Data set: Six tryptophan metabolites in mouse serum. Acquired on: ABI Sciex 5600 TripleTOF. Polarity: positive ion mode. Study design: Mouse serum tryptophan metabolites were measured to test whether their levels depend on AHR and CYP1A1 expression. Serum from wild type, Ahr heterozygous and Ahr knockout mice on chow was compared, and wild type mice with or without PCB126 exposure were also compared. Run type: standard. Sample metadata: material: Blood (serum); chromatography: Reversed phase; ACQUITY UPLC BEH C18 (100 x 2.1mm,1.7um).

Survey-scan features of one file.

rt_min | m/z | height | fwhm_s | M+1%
9.86 | 447.2934 | 1.4e2 | 17 | -
9.86 | 357.1878 | 1.3e2 | 48 | -
9.86 | 94.9642 | 1.1e2 | 19 | -
9.90 | 313.1606 | 4.9e2 | 17 | -
9.90 | 271.1510 | 4.6e2 | 19 | -
9.90 | 227.0898 | 3.1e2 | 17 | -
9.90 | 77.9991 | 2.8e2 | 10 | -
9.90 | 401.2137 | 2.5e2 | 38 | -
9.90 | 761.5864 | 2.5e2 | 29 | -
9.90 | 302.1658 | 2.5e2 | 24 | -
9.90 | 267.1582 | 2.0e2 | 26 | -
9.90 | 109.9431 | 1.9e2 | 10 | -
9.90 | 139.9646 | 1.7e2 | 33 | -
9.90 | 293.1958 | 1.6e2 | 57 | -
9.90 | 467.3194 | 1.5e2 | 43 | -
9.90 | 179.1057 | 1.5e2 | 17 | -
9.90 | 327.1728 | 1.4e2 | 17 | -
9.90 | 143.9950 | 1.4e2 | 14 | -
9.90 | 134.0805 | 1.4e2 | 12 | -
9.90 | 75.0434 | 1.4e2 | 17 | -
9.90 | 230.8911 | 9.5e1 | 10 | -
9.90 | 184.8851 | 9.3e1 | 43 | -
9.90 | 79.9959 | 6.3e1 | 17 | -
9.94 | 397.1842 | 1.2e2 | 50 | -
9.98 | 261.1291 | 1.3e2 | 31 | -
10.02 | 329.1595 | 2.0e2 | 21 | -
10.02 | 291.1569 | 1.4e2 | 14 | -
10.02 | 311.1467 | 1.2e2 | 14 | -
10.02 | 307.1870 | 1.1e2 | 17 | -
10.02 | 476.3066 | 9.6e1 | 21 | -
10.02 | 157.1217 | 9.6e1 | 17 | -
10.06 | 389.2506 | 1.0e3 | 19 | -
10.06 | 117.9343 | 5.7e2 | 185 | -
10.06 | 367.2700 | 5.5e2 | 12 | -
10.06 | 125.9856 | 3.8e2 | 33 | -
10.06 | 526.2950 | 3.8e2 | 31 | -
10.06 | 299.1103 | 3.3e2 | 26 | -
10.06 | 195.9124 | 2.3e2 | 69 | -
10.06 | 417.2049 | 2.2e2 | 14 | -
10.06 | 247.8930 | 2.1e2 | 14 | -
10.06 | 309.1318 | 2.1e2 | 26 | -
10.06 | 373.1856 | 1.7e2 | 12 | -
10.06 | 414.2682 | 1.7e2 | 17 | -
10.06 | 171.1009 | 1.6e2 | 12 | -
10.06 | 338.2181 | 1.5e2 | 24 | -
10.06 | 103.9564 | 1.4e2 | 21 | -
10.06 | 223.9882 | 1.2e2 | 62 | -
10.06 | 130.1588 | 1.2e2 | 10 | -
10.06 | 80.0494 | 1.2e2 | 40 | -
10.10 | 172.9771 | 5.2e2 | 10 | -
10.10 | 359.2051 | 4.2e2 | 19 | -
10.10 | 258.8868 | 2.8e2 | 21 | -
10.10 | 137.9633 | 2.7e2 | 10 | -
10.10 | 387.2005 | 2.5e2 | 12 | -
10.10 | 145.9550 | 2.1e2 | 12 | -
10.10 | 365.1898 | 1.9e2 | 26 | -
10.10 | 135.0652 | 1.8e2 | 14 | -
10.10 | 327.0781 | 1.7e2 | 24 | -
10.10 | 286.1347 | 1.5e2 | 29 | -
10.10 | 341.1925 | 1.4e2 | 21 | -
10.10 | 116.9712 | 1.2e2 | 12 | -
10.10 | 193.0828 | 1.2e2 | 26 | -
10.10 | 296.8647 | 1.1e2 | 19 | -
10.10 | 101.9631 | 9.9e1 | 17 | -
10.10 | 89.5064 | 8.9e1 | 38 | -
10.14 | 384.2958 | 3.5e2 | 12 | -
10.14 | 73.0277 | 3.3e2 | 10 | -
10.14 | 245.0983 | 1.9e2 | 21 | -
10.14 | 55.0105 | 1.8e2 | 14 | -
10.14 | 437.2353 | 1.5e2 | 24 | -
10.14 | 294.8622 | 1.4e2 | 74 | -
10.14 | 383.2031 | 1.3e2 | 14 | -
10.14 | 207.1003 | 1.3e2 | 12 | -
10.14 | 59.0489 | 9.9e1 | 93 | -
10.14 | 484.3498 | 9.5e1 | 21 | -
10.18 | 325.0941 | 5.8e2 | 7 | -
10.18 | 369.1924 | 2.1e2 | 36 | -
10.18 | 343.1737 | 2.0e2 | 40 | -
10.18 | 128.9700 | 1.7e2 | 29 | -
10.18 | 195.1385 | 1.5e2 | 17 | -
10.18 | 169.1220 | 1.2e2 | 24 | -
10.18 | 305.1751 | 1.1e2 | 19 | -
10.18 | 144.9864 | 8.4e1 | 14 | -
10.22 | 114.9706 | 2.6e2 | 71 | -
10.22 | 323.1487 | 2.4e2 | 10 | -
10.22 | 279.0918 | 1.9e2 | 48 | -
10.22 | 304.1122 | 1.6e2 | 12 | -
10.22 | 167.1058 | 1.4e2 | 21 | -
10.22 | 252.1588 | 1.4e2 | 14 | -
10.22 | 109.1011 | 1.2e2 | 14 | -
10.22 | 184.9245 | 7.8e1 | 17 | -
10.26 | 151.0752 | 5.8e2 | 14 | -
10.26 | 341.0914 | 3.9e2 | 21 | -
10.26 | 283.1512 | 3.8e2 | 17 | -
10.26 | 233.1532 | 3.4e2 | 19 | -
10.26 | 425.1701 | 3.3e2 | 26 | -
10.26 | 782.5684 | 3.2e2 | 31 | -
10.26 | 209.9343 | 1.3e2 | 55 | -
10.30 | 363.0776 | 7.2e2 | 12 | -
10.30 | 319.1078 | 3.3e2 | 14 | -
